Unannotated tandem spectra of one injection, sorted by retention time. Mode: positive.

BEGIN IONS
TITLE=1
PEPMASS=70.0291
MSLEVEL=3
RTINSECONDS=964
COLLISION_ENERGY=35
54.1447 100
53.2244 95
68.4248 89
65.3573 88
53.0990 87
58.7179 87
68.3089 84
51.8493 78
66.2830 77
64.1762 77
END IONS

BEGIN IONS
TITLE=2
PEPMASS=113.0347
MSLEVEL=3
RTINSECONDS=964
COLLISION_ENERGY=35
94.6060 100
95.5389 90
50.1756 83
61.2286 83
108.1337 83
74.8350 81
99.1715 81
65.4113 81
67.4707 79
66.8861 78
92.8725 78
99.0358 77
64.4319 76
61.9047 75
58.0292 75
93.0819 72
93.2114 71
85.2759 69
62.5390 69
103.9092 68
68.3157 66
58.4473 64
END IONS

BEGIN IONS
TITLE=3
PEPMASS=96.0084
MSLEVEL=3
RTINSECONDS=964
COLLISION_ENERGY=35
53.0631 100
60.0607 95
83.5389 93
63.2055 91
84.6660 91
74.1876 91
54.6661 89
79.2632 87
53.4424 86
52.9622 85
63.8222 84
52.6581 83
55.1255 82
82.2319 81
83.5958 80
77.1583 75
54.9750 74
80.3874 74
60.5952 74
62.2796 72
50.0655 69
END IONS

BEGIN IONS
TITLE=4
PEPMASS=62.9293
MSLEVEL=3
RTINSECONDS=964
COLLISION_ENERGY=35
62.9296 100
END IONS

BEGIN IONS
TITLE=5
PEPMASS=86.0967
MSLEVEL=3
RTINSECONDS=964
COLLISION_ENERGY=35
86.0970 100
52.3487 62
72.7771 60
62.7063 59
82.3998 58
53.3352 58
53.0823 54
51.8922 51
74.1228 51
54.4301 51
69.0688 50
56.7218 50
68.3946 50
59.0098 49
53.6968 48
54.7190 47
53.7451 47
76.3688 47
62.5823 47
50.0547 46
62.9690 45
51.0019 43
63.8867 42
END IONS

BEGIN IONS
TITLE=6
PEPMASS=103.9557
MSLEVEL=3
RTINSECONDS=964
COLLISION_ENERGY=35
76.0182 100
62.9291 96
END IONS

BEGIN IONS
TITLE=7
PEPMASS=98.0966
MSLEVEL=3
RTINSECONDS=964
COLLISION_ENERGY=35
98.0963 100
70.0658 52
89.6217 41
END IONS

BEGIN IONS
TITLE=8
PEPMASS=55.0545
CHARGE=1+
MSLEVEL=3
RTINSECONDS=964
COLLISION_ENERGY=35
50.8143 100
51.9641 89
50.6237 72
51.0458 68
END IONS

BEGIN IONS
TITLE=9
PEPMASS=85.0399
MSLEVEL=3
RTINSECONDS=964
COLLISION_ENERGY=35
56.2154 100
61.0086 85
END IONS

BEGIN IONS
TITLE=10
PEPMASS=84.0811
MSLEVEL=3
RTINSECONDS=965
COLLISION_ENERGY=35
84.0810 100
56.0498 62
55.0544 9
82.0656 4
END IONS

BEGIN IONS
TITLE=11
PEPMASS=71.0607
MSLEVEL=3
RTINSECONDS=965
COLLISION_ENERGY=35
71.0606 100
55.0297 54
56.0372 49
56.6010 40
END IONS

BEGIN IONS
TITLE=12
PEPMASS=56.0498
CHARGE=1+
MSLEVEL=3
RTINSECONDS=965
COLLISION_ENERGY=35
54.2673 100
50.4619 95
51.4825 93
50.9418 89
50.5142 89
END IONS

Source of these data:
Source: Homo sapiens
MS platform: Thermo Fusion Tribrid Orbitrap
Material: feces
Extract: 80% methanol with 0.1% formic acid
This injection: treatment: defined diet; chromatography: Reversed phase; BEH C18 column (2.1 × 100 mm, 1.7 µm particle size; )
Dataset: Global profiling for human feces
Repository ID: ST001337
